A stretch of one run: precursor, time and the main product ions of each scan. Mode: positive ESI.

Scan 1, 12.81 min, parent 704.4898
117.086 <5>
157.116 <5>
226.948 <9>
233.177 <4>
269.249 <5>
283.260 <29>
365.134 <100>
366.139 <14>
431.912 <5>
447.297 <5>
505.331 <6>
679.459 <8>
702.530 <7>

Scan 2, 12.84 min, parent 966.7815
117.087 <6>
133.081 <15>
159.095 <7>
163.072 <8>
166.094 <6>
177.106 <7>
226.945 <18>
233.115 <6>
237.151 <7>
255.227 <8>
284.269 <6>
309.276 <100>
310.277 <13>
311.287 <13>
353.300 <9>
377.176 <6>
380.125 <7>
388.285 <6>
420.243 <6>
441.354 <10>
544.290 <6>
556.844 <6>
656.537 <6>
658.505 <6>
740.576 <7>
882.547 <6>
963.712 <16>
966.780 <67>

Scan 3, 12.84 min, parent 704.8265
133.080 <6>
175.131 <13>
186.121 <4>
226.947 <9>
269.241 <6>
283.259 <29>
284.268 <7>
365.132 <100>
366.135 <20>
387.230 <6>
438.788 <4>
447.288 <7>
563.368 <6>
619.403 <4>
679.479 <4>
701.528 <5>
702.529 <4>

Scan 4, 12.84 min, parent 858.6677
115.071 <9>
157.100 <10>
157.117 <10>
175.141 <8>
187.150 <10>
191.138 <16>
267.171 <10>
283.262 <32>
284.261 <18>
285.266 <10>
380.253 <13>
501.383 <9>
525.426 <9>
549.423 <15>
577.463 <13>
583.376 <10>
621.424 <9>
678.589 <10>
678.625 <10>
679.609 <14>
696.602 <11>
737.795 <9>
787.631 <10>
854.648 <10>
855.642 <20>
856.621 <11>
856.669 <16>
858.675 <100>

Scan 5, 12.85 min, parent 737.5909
97.098 <10>
124.117 <8>
133.096 <16>
151.108 <8>
173.078 <8>
176.093 <10>
226.950 <17>
229.095 <9>
246.159 <8>
263.949 <9>
280.275 <7>
283.256 <7>
284.175 <7>
297.285 <9>
309.274 <10>
310.286 <10>
357.900 <10>
365.133 <11>
373.269 <7>
397.372 <7>
421.231 <16>
449.338 <7>
455.314 <8>
561.355 <8>
575.428 <7>
706.812 <8>
735.628 <18>
737.586 <100>

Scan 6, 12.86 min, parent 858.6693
116.074 <12>
133.096 <15>
159.110 <9>
161.126 <12>
179.104 <8>
187.145 <8>
233.174 <15>
283.269 <17>
284.266 <14>
285.281 <9>
291.217 <14>
307.105 <8>
307.151 <9>
329.185 <8>
369.084 <10>
397.293 <8>
399.365 <8>
407.373 <8>
424.366 <8>
430.970 <11>
437.341 <9>
547.404 <13>
549.448 <8>
678.605 <11>
690.465 <14>
720.509 <8>
720.617 <13>
858.674 <100>

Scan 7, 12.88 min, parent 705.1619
115.075 <4>
117.087 <4>
175.127 <9>
233.170 <10>
251.183 <5>
283.262 <25>
284.264 <4>
361.236 <5>
365.136 <100>
366.137 <10>
447.294 <9>
505.327 <7>
563.372 <4>
621.412 <4>
679.471 <5>

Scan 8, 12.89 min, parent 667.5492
100.109 <9>
109.100 <7>
151.110 <12>
158.958 <6>
159.111 <7>
163.106 <7>
209.116 <7>
226.946 <11>
245.155 <7>
270.973 <6>
309.274 <6>
311.294 <18>
313.305 <8>
325.186 <10>
326.196 <7>
339.291 <6>
340.149 <7>
365.131 <17>
366.126 <8>
378.229 <8>
526.865 <8>
539.593 <10>
601.419 <7>
650.641 <7>
652.617 <6>
664.565 <8>
665.569 <25>
667.541 <100>

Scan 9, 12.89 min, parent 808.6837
111.110 <5>
127.141 <5>
167.101 <4>
177.109 <6>
191.141 <5>
195.126 <6>
212.149 <5>
218.921 <5>
226.952 <7>
231.098 <5>
253.143 <5>
271.259 <5>
283.260 <100>
284.266 <17>
299.301 <5>
307.189 <7>
309.187 <5>
327.286 <5>
372.230 <5>
413.352 <5>
415.342 <5>
496.275 <5>
497.319 <6>
527.280 <5>
743.600 <5>
783.794 <5>
805.610 <7>
808.691 <34>

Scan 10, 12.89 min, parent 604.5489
89.052 <10>
108.086 <7>
136.884 <6>
152.094 <6>
191.138 <7>
195.966 <6>
206.126 <6>
209.077 <8>
226.088 <6>
252.242 <6>
255.229 <100>
255.272 <11>
256.236 <14>
256.917 <7>
257.241 <7>
261.141 <5>
283.258 <11>
291.199 <6>
297.278 <26>
309.033 <6>
309.293 <5>
337.104 <5>
344.880 <12>
365.133 <28>
366.148 <6>
546.482 <10>
601.415 <6>

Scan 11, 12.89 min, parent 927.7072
147.046 <9>
151.143 <13>
159.103 <12>
178.111 <9>
216.913 <11>
224.164 <9>
226.952 <23>
250.153 <9>
255.210 <10>
273.259 <10>
275.234 <9>
309.279 <40>
310.279 <16>
337.103 <10>
362.920 <9>
420.881 <10>
445.314 <11>
526.429 <9>
546.833 <10>
611.469 <11>
614.018 <9>
923.752 <20>
923.787 <17>
923.904 <9>
924.756 <18>
925.680 <40>
925.777 <22>
927.708 <100>

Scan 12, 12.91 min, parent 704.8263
117.088 <6>
137.103 <5>
175.131 <13>
185.111 <4>
186.123 <9>
226.950 <11>
233.170 <9>
283.257 <17>
291.209 <4>
331.208 <5>
365.133 <100>
366.135 <18>
447.292 <9>
467.303 <5>
503.314 <5>
505.325 <12>
525.347 <4>
564.376 <4>
621.415 <4>
679.453 <9>
680.452 <5>
701.539 <6>
702.539 <7>

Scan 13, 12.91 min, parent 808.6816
117.086 <5>
135.115 <4>
149.124 <5>
151.112 <4>
173.128 <5>
226.947 <10>
276.035 <5>
283.260 <100>
284.269 <18>
285.285 <5>
338.123 <4>
466.295 <4>
471.390 <4>
501.422 <4>
549.479 <4>
805.659 <5>
806.605 <7>
806.656 <4>
808.685 <28>

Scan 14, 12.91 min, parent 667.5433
131.094 <6>
133.096 <6>
135.076 <5>
151.106 <8>
155.081 <6>
158.960 <15>
193.124 <5>
196.983 <6>
225.117 <5>
226.951 <9>
256.953 <5>
282.275 <6>
285.277 <5>
303.223 <6>
311.291 <9>
317.236 <6>
325.187 <9>
337.109 <5>
354.077 <5>
365.137 <8>
385.232 <5>
385.271 <5>
496.252 <5>
542.458 <5>
664.536 <8>
665.509 <8>
665.565 <20>
667.548 <100>

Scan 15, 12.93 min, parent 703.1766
115.072 <10>
117.086 <19>
157.122 <12>
175.130 <45>
226.950 <24>
233.170 <30>
283.261 <21>
291.213 <17>
299.725 <12>
311.290 <10>
331.209 <13>
362.923 <12>
365.134 <100>
389.245 <24>
390.259 <10>
430.912 <13>
438.290 <16>
447.289 <22>
467.306 <11>
505.337 <16>
525.844 <11>
561.361 <13>
563.374 <15>
621.411 <16>
679.454 <27>
680.451 <10>
701.518 <13>
701.563 <13>

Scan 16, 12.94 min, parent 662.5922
151.143 <6>
159.114 <6>
201.160 <4>
205.160 <4>
213.221 <7>
217.006 <6>
222.140 <7>
247.168 <5>
252.914 <6>
269.247 <6>
283.260 <100>
284.263 <44>
337.103 <7>
338.067 <4>
375.240 <4>
377.268 <4>
388.976 <4>
479.344 <5>
520.442 <4>
621.437 <5>
659.522 <9>
660.526 <5>

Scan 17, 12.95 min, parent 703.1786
115.071 <12>
117.086 <33>
157.115 <12>
175.129 <44>
186.119 <21>
197.112 <13>
215.132 <11>
226.949 <16>
233.172 <28>
283.262 <23>
291.213 <15>
311.296 <11>
349.257 <11>
365.136 <100>
389.248 <16>
409.270 <12>
438.785 <17>
447.292 <25>
448.289 <15>
467.303 <11>
467.807 <15>
505.330 <27>
563.376 <23>
583.895 <15>
612.403 <14>
621.411 <23>
679.460 <25>
701.525 <13>

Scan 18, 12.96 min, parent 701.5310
117.087 <61>
175.130 <46>
186.120 <17>
215.139 <31>
226.948 <29>
233.171 <100>
291.218 <38>
302.202 <15>
309.230 <16>
311.293 <24>
349.262 <22>
365.129 <18>
367.267 <19>
409.268 <24>
442.339 <14>
447.293 <20>
467.804 <32>
505.331 <40>
506.326 <21>
507.341 <19>
558.411 <19>
563.377 <49>
622.420 <17>
679.462 <17>
680.479 <16>
698.532 <16>
698.584 <20>
699.530 <15>

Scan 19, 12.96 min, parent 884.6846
109.094 <14>
127.070 <12>
143.078 <13>
147.043 <14>
161.128 <14>
169.083 <13>
197.112 <13>
213.217 <16>
217.165 <13>
241.152 <13>
283.260 <47>
309.278 <20>
310.277 <20>
311.286 <39>
312.297 <30>
313.297 <24>
382.342 <13>
392.173 <12>
400.358 <15>
403.252 <13>
465.341 <14>
549.419 <20>
599.477 <19>
880.702 <14>
881.690 <50>
882.646 <26>
882.719 <15>
884.683 <100>

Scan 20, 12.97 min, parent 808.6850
283.261 <100>
284.266 <13>
808.683 <23>

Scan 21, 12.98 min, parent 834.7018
125.095 <9>
133.081 <13>
167.104 <11>
197.112 <8>
207.139 <15>
216.919 <11>
226.947 <16>
283.261 <12>
309.277 <100>
310.285 <27>
311.293 <37>
312.300 <11>
335.298 <9>
353.299 <10>
358.938 <8>
380.244 <8>
395.285 <10>
523.363 <11>
547.402 <11>
548.427 <11>
550.365 <8>
550.434 <9>
627.433 <8>
699.529 <10>
831.574 <12>
831.686 <12>
832.689 <9>
834.690 <42>

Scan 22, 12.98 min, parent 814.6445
157.098 <9>
175.128 <11>
183.202 <7>
186.120 <9>
226.946 <8>
228.144 <8>
233.174 <23>
256.216 <8>
280.261 <12>
306.019 <10>
337.105 <16>
421.251 <8>
501.295 <11>
531.382 <8>
531.417 <14>
532.422 <10>
533.416 <8>
554.870 <8>
636.580 <16>
654.597 <9>
670.462 <9>
679.453 <8>
691.496 <8>
738.530 <9>
810.625 <9>
811.651 <15>
812.616 <12>
814.646 <100>

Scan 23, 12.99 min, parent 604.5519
95.080 <5>
158.963 <5>
220.953 <5>
241.213 <6>
255.230 <100>
256.230 <12>
261.111 <7>
262.143 <5>
283.259 <21>
284.260 <7>
287.113 <4>
291.192 <12>
293.247 <6>
295.205 <5>
297.280 <6>
298.282 <6>
318.200 <5>
337.190 <7>
365.137 <19>
601.555 <7>

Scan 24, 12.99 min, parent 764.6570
149.120 <7>
197.113 <7>
200.951 <7>
226.952 <9>
245.154 <7>
251.159 <9>
283.260 <100>
284.264 <17>
285.278 <9>
337.102 <11>
383.293 <8>
389.263 <9>
409.262 <7>
411.365 <9>
412.358 <10>
435.261 <8>
447.308 <8>
477.361 <7>
487.313 <7>
496.335 <7>
526.360 <7>
554.876 <9>
611.416 <9>
680.456 <10>
761.543 <11>
761.593 <15>
762.562 <11>
764.659 <11>

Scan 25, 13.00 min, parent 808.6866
283.261 <100>
284.263 <24>
808.684 <14>

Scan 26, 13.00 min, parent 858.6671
90.954 <10>
123.039 <6>
133.093 <7>
249.215 <6>
283.261 <20>
284.260 <19>
285.271 <11>
327.264 <6>
337.105 <7>
375.207 <7>
401.237 <7>
467.285 <7>
520.342 <6>
549.431 <11>
678.598 <7>
777.045 <7>
807.683 <6>
854.724 <9>
855.379 <13>
855.604 <7>
855.659 <19>
855.731 <11>
855.873 <11>
856.381 <11>
856.610 <7>
856.665 <11>
856.881 <8>
858.665 <100>

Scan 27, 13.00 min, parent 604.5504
111.073 <6>
119.083 <8>
177.109 <7>
183.095 <6>
215.179 <9>
243.094 <5>
254.047 <6>
255.227 <100>
256.230 <10>
261.105 <20>
262.108 <6>
267.111 <6>
269.199 <8>
273.217 <6>
281.185 <9>
283.258 <12>
284.269 <6>
291.196 <25>
292.191 <5>
295.208 <5>
297.273 <14>
301.177 <7>
337.101 <14>
353.262 <6>
365.127 <17>
371.238 <6>
396.370 <5>
601.486 <8>

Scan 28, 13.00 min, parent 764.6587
97.093 <8>
99.075 <10>
109.095 <9>
109.113 <11>
139.072 <11>
169.190 <9>
215.088 <8>
224.164 <9>
251.186 <9>
259.208 <10>
273.212 <9>
282.173 <11>
283.260 <100>
284.263 <13>
325.297 <10>
326.872 <8>
409.276 <8>
443.298 <10>
447.302 <11>
455.315 <10>
481.364 <13>
484.824 <10>
495.325 <17>
634.560 <8>
679.449 <9>
692.622 <12>
761.583 <15>
762.614 <11>

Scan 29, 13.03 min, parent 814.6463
95.081 <9>
99.099 <8>
108.084 <17>
117.082 <10>
157.106 <10>
175.126 <19>
218.168 <10>
226.948 <19>
279.087 <8>
280.970 <9>
285.263 <15>
291.213 <10>
448.288 <8>
451.238 <8>
505.339 <15>
532.430 <8>
533.425 <16>
542.423 <8>
563.374 <12>
617.442 <8>
618.587 <10>
636.580 <9>
638.608 <10>
750.599 <10>
795.545 <11>
811.672 <11>
811.885 <8>
814.650 <100>

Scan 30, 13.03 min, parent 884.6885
136.118 <16>
165.090 <15>
183.213 <15>
189.157 <14>
195.138 <16>
205.190 <14>
226.950 <53>
247.165 <14>
263.170 <17>
287.909 <15>
293.265 <12>
309.272 <18>
310.283 <27>
311.283 <15>
337.104 <20>
430.912 <11>
434.243 <14>
551.508 <16>
729.045 <12>
764.463 <12>
784.460 <11>
817.682 <16>
875.230 <16>
880.751 <23>
881.297 <12>
881.697 <18>
882.697 <23>
884.685 <100>

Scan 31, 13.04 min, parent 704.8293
99.075 <6>
117.089 <15>
157.102 <5>
157.121 <12>
166.127 <6>
175.130 <17>
186.122 <8>
206.136 <5>
233.174 <18>
273.183 <11>
283.258 <12>
291.212 <12>
311.289 <7>
331.212 <10>
365.133 <100>
366.135 <16>
371.232 <6>
380.245 <5>
389.247 <12>
438.280 <7>
447.291 <17>
503.315 <5>
505.334 <20>
563.370 <12>
621.414 <9>
622.424 <7>
679.461 <9>
680.456 <7>

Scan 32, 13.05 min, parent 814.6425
107.078 <8>
117.086 <7>
133.081 <7>
137.100 <8>
158.119 <7>
175.126 <24>
226.952 <20>
233.172 <28>
283.260 <15>
284.264 <33>
285.264 <18>
291.214 <12>
315.277 <7>
394.787 <7>
417.347 <7>
501.274 <8>
533.427 <16>
563.376 <14>
636.586 <9>
679.453 <11>
744.578 <8>
810.723 <7>
811.341 <11>
811.616 <7>
811.837 <8>
812.370 <13>
812.605 <8>
814.644 <100>

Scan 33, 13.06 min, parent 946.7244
95.083 <11>
125.130 <19>
149.130 <10>
189.121 <12>
193.118 <10>
206.124 <16>
207.170 <11>
216.915 <20>
218.120 <11>
244.158 <11>
259.120 <10>
265.161 <14>
283.255 <10>
284.267 <17>
333.197 <13>
362.930 <16>
366.199 <11>
421.226 <12>
437.288 <12>
480.341 <10>
567.915 <12>
597.526 <10>
942.775 <12>
943.672 <21>
943.800 <11>
944.760 <12>
944.979 <12>
946.718 <100>

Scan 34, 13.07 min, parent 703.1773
99.075 <15>
108.084 <11>
115.071 <23>
117.086 <42>
157.118 <31>
175.129 <66>
186.120 <27>
215.146 <23>
226.952 <11>
233.174 <55>
244.163 <16>
273.185 <32>
283.260 <17>
291.215 <24>
302.206 <15>
365.135 <100>
389.250 <31>
409.265 <29>
438.287 <18>
447.290 <40>
467.306 <20>
503.314 <11>
505.333 <35>
506.328 <12>
563.377 <31>
621.415 <29>
679.455 <36>
680.462 <17>

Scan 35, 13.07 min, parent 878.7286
115.069 <5>
118.092 <5>
133.087 <4>
157.099 <4>
221.144 <4>
226.948 <4>
259.124 <5>
283.262 <5>
309.275 <100>
310.280 <19>
311.286 <16>
337.098 <7>
354.311 <7>
380.741 <5>
505.334 <6>
876.711 <6>
878.721 <39>

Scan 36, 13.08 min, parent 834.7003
161.128 <4>
226.947 <7>
309.277 <100>
310.279 <16>
311.289 <7>
312.295 <4>
353.300 <5>
547.423 <5>
549.429 <5>
831.670 <4>
834.702 <18>

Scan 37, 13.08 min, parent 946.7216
85.063 <21>
105.064 <17>
121.101 <16>
153.084 <17>
153.124 <27>
165.125 <18>
208.105 <16>
230.154 <15>
249.146 <16>
261.188 <18>
284.265 <40>
359.226 <15>
373.219 <17>
603.446 <22>
604.388 <15>
605.464 <20>
609.479 <15>
616.838 <17>
629.440 <26>
794.614 <15>
880.689 <16>
942.640 <19>
942.788 <43>
942.961 <16>
943.656 <25>
943.775 <40>
944.745 <15>
946.719 <100>

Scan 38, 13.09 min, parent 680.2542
337.103 <51>
338.105 <12>
365.135 <100>
366.138 <23>

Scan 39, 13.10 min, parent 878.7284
89.055 <6>
117.087 <10>
119.081 <6>
133.081 <7>
215.152 <7>
270.980 <4>
309.277 <100>
310.277 <18>
311.297 <5>
337.101 <14>
338.108 <5>
496.839 <4>
505.328 <4>
525.846 <4>
641.426 <5>
875.699 <6>
876.723 <4>
878.722 <37>

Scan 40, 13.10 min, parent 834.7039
89.053 <4>
117.091 <5>
133.084 <6>
145.098 <5>
167.105 <7>
226.948 <6>
233.115 <7>
283.265 <5>
309.275 <100>
310.283 <24>
311.294 <5>
430.909 <7>
484.326 <5>
493.386 <5>
521.469 <5>
831.675 <5>
832.682 <7>
834.702 <27>

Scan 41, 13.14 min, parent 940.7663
95.044 <6>
113.128 <10>
117.087 <8>
127.151 <7>
133.063 <7>
146.984 <5>
163.151 <6>
217.151 <5>
221.136 <8>
222.157 <5>
226.952 <13>
271.265 <8>
283.263 <100>
284.268 <28>
300.978 <6>
337.104 <10>
362.926 <14>
430.911 <6>
431.911 <6>
487.026 <5>
630.556 <5>
664.963 <7>
678.471 <7>
699.808 <7>
783.879 <6>
937.763 <10>
938.753 <6>
940.755 <41>

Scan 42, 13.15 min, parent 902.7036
129.060 <8>
226.939 <14>
277.217 <12>
283.174 <11>
283.257 <17>
302.215 <8>
305.177 <9>
310.843 <10>
337.096 <27>
361.853 <9>
362.930 <9>
365.136 <10>
365.158 <11>
366.135 <8>
379.913 <9>
388.852 <10>
416.348 <10>
420.879 <8>
455.307 <8>
523.412 <9>
615.485 <10>
736.675 <8>
838.645 <8>
899.647 <8>
899.702 <14>
900.710 <18>
900.754 <24>
902.697 <100>

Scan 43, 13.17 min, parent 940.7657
143.103 <7>
177.112 <6>
220.109 <8>
226.947 <14>
234.092 <6>
242.921 <11>
243.178 <8>
271.263 <8>
283.260 <100>
284.264 <18>
288.945 <6>
295.153 <7>
307.143 <7>
326.903 <6>
337.097 <7>
362.934 <8>
421.363 <6>
488.788 <7>
551.838 <7>
556.400 <7>
569.347 <7>
601.070 <7>
627.493 <10>
735.649 <6>
936.974 <6>
938.670 <6>
938.783 <7>
940.758 <45>

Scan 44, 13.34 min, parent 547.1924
233.076 <12>
337.103 <100>
338.103 <22>

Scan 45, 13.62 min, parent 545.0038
105.027 <5>
143.002 <7>
160.986 <4>
215.018 <15>
233.077 <5>
234.082 <4>
249.031 <4>
261.107 <6>
273.878 <4>
305.767 <4>
310.836 <5>
337.102 <100>
338.096 <4>
371.085 <8>
374.090 <4>
374.761 <5>
382.896 <6>
387.216 <5>
389.091 <4>
399.069 <17>
402.926 <4>
408.777 <4>
417.087 <7>
448.753 <4>
458.774 <4>
460.289 <7>
477.257 <7>
503.058 <5>

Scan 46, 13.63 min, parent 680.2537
337.102 <48>
338.104 <12>
365.134 <100>
366.136 <24>

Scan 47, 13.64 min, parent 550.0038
133.966 <14>
149.970 <6>
151.972 <10>
182.974 <5>
233.076 <13>
251.969 <5>
267.051 <5>
310.836 <7>
318.784 <6>
320.821 <7>
325.792 <8>
337.102 <100>
337.283 <6>
338.106 <20>
343.016 <5>
384.462 <8>
399.124 <5>
408.750 <7>
427.702 <5>
449.228 <5>
453.179 <12>
456.037 <7>
467.557 <6>
476.420 <8>
480.476 <8>
489.757 <7>
501.214 <5>
523.877 <6>

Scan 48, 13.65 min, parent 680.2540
337.103 <47>
338.106 <10>
365.134 <100>
366.136 <30>

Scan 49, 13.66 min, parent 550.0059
115.958 <19>
133.967 <11>
233.076 <6>
337.099 <100>
338.109 <25>
339.108 <6>
365.130 <5>
387.056 <7>
398.380 <5>
423.717 <4>
449.699 <4>
465.733 <4>
479.729 <4>
483.850 <4>
508.989 <6>
518.480 <5>
526.985 <7>
536.002 <6>
537.469 <4>

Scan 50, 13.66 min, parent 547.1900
115.953 <7>
133.966 <5>
178.999 <5>
233.070 <8>
234.146 <6>
252.997 <4>
337.102 <100>
338.107 <33>
384.786 <4>
399.072 <15>
411.246 <4>
417.084 <8>
470.670 <4>

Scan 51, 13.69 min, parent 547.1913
233.079 <11>
337.101 <100>
338.110 <12>

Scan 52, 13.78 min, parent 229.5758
45.069 <8>
99.027 <9>
105.003 <11>
105.029 <100>
106.032 <12>
107.055 <10>
109.109 <9>
113.961 <12>
115.953 <9>
131.971 <8>
133.925 <8>
134.000 <9>
136.037 <8>
138.967 <10>
140.959 <8>
142.118 <12>
149.056 <34>
149.982 <8>
155.974 <9>
157.981 <9>
176.931 <8>
178.930 <10>
197.015 <11>
198.018 <9>
208.962 <7>
210.967 <8>
218.853 <9>
219.019 <7>

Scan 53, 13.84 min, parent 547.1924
105.028 <4>
233.077 <12>
337.101 <100>
338.109 <14>
533.796 <4>

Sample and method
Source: Homo sapiens
Mass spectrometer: maXis
Study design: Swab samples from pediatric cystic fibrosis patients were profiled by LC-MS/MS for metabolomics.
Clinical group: pediatric cystic fibrosis
Method: maXis LC-MS/MS
Data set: Pediatric CF samples
